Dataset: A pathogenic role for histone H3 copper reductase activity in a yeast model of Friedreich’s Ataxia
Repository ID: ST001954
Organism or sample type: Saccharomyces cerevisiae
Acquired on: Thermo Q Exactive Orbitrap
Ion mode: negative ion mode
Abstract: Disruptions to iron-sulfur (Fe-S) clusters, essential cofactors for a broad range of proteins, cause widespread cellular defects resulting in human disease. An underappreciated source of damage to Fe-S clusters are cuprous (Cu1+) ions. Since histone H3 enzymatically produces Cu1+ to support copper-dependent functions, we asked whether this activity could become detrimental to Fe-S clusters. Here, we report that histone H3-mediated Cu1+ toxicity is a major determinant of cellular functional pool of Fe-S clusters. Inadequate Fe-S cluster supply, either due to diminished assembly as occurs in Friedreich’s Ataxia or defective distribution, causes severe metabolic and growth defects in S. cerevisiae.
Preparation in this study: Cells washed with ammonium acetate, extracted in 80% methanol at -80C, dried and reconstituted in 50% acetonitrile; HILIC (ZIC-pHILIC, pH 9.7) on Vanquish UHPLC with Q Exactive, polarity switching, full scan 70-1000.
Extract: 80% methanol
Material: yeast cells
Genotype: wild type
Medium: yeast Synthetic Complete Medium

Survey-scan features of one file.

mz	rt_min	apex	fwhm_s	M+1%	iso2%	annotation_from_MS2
901.362	1.41	1.2e7	15	59	18
697.289	1.46	2.5e6	17	41	-
686.475	1.46	1.7e6	17	42	-
807.500	1.46	1.7e6	14	43	-
325.183	1.50	4.0e7	14	19	4
571.164	1.50	3.3e7	16	33	-
339.199	1.50	1.1e7	14	21	-
293.178	1.50	4.5e6	14	16	-
790.522	1.50	4.0e6	19	46	15
725.423	1.50	3.8e6	16	43	-
341.269	1.50	2.6e6	16	23	-
700.435	1.50	2.5e6	16	49	-
283.263	1.55	3.0e8	13	19	2
281.248	1.55	1.3e8	13	20	-
436.244	1.55	5.7e7	16	22	3
311.168	1.55	4.7e7	14	17	4	C17H27O3S-
297.152	1.55	2.4e7	11	15	4
265.147	1.55	2.3e7	11	11	4
384.311	1.55	1.1e7	16	21	3
400.305	1.55	9.5e6	16	22	5
357.300	1.55	8.4e6	16	27	-
573.180	1.55	7.9e6	16	33	6
298.238	1.55	6.4e6	13	20	-
373.259	1.55	6.0e6	16	-	-
297.242	1.55	5.2e6	13	14	24
630.483	1.55	4.5e6	11	41	-
343.284	1.55	4.1e6	13	16	-
374.263	1.55	3.9e6	16	-	-
269.248	1.55	3.8e6	13	14	-
255.274	1.55	3.7e6	22	26	-
611.524	1.55	3.6e6	13	-	-
255.286	1.55	3.5e6	13	-	-
420.249	1.55	3.4e6	16	30	-
313.237	1.55	3.4e6	13	19	-
613.539	1.55	3.0e6	13	58	-
326.269	1.55	2.9e6	16	27	-
946.415	1.55	2.8e6	13	44	-
686.419	1.55	2.7e6	14	48	-
255.341	1.55	2.7e6	13	-	-
309.173	1.55	2.3e6	14	-	-
371.315	1.55	2.2e6	16	26	-
255.206	1.55	2.2e6	11	-	-
309.279	1.55	2.2e6	14	-	-
401.290	1.55	2.1e6	16	29	-
324.253	1.55	2.1e6	13	-	-
659.545	1.55	1.8e6	13	25	-
374.340	1.55	1.6e6	11	-	-
253.169	1.55	1.6e6	13	-	-
327.289	1.55	1.6e6	16	-	-
658.513	1.55	1.5e6	11	-	-
255.232	1.59	1.1e9	16	18	1
374.244	1.59	5.8e8	16	23	3
253.216	1.59	3.7e8	13	17	2
227.201	1.59	9.7e7	13	14	1
356.280	1.59	3.9e7	16	21	3
372.274	1.59	3.6e7	16	22	9
329.269	1.59	2.8e7	16	23	3
749.495	1.59	2.0e7	13	52	13
417.249	1.59	1.9e7	16	26	3
427.320	1.59	1.3e7	19	33	6	C28H43O3-
413.196	1.59	9.9e6	16	27	-
225.185	1.59	9.5e6	13	15	-
271.227	1.59	9.0e6	13	16	-
299.258	1.59	8.4e6	16	23	-
585.508	1.59	5.8e6	13	43	-
583.492	1.59	5.5e6	11	40	-
243.196	1.59	5.4e6	13	24	-
296.222	1.59	4.7e6	13	19	-
628.467	1.59	4.2e6	11	50	-
241.216	1.59	3.9e6	13	17	-
440.207	1.59	3.8e6	13	26	-
441.336	1.59	3.7e6	19	36	-
375.272	1.59	3.4e6	16	21	-
347.279	1.59	3.1e6	16	17	17
269.211	1.59	3.1e6	13	-	-
315.253	1.59	3.0e6	13	17	-
279.123	1.59	2.7e6	16	-	-
557.477	1.59	2.0e6	8	-	-
403.305	1.59	1.8e6	16	36	-
199.169	1.64	1.6e8	11	13	-
287.222	1.64	1.1e7	11	20	-
215.164	1.64	4.3e6	11	-	-
456.201	1.64	2.3e6	13	23	-
248.079	1.64	1.9e6	11	-	-
205.158	1.64	1.6e6	16	-	-
171.138	1.68	3.2e8	11	11	-
478.292	1.68	6.1e6	16	30	-	LPE 18:1, C23H46NO7P [M-H]-
501.415	1.68	3.1e6	8	30	-
457.331	1.68	2.5e6	14	31	-
599.318	1.68	2.2e6	16	33	-
365.245	1.68	2.0e6	19	23	29
522.282	1.68	1.9e6	16	-	-
593.301	1.68	1.8e6	17	37	-
259.191	1.68	1.7e6	11	-	-
571.287	1.73	2.8e7	17	27	6	LPI 16:0, C25H49O12P [M-H]-
169.122	1.73	2.5e7	11	-	-
582.339	1.73	5.6e6	17	28	7
187.133	1.73	4.9e6	11	-	-
569.271	1.73	4.6e6	14	28	-
157.122	1.73	4.0e6	8	-	-
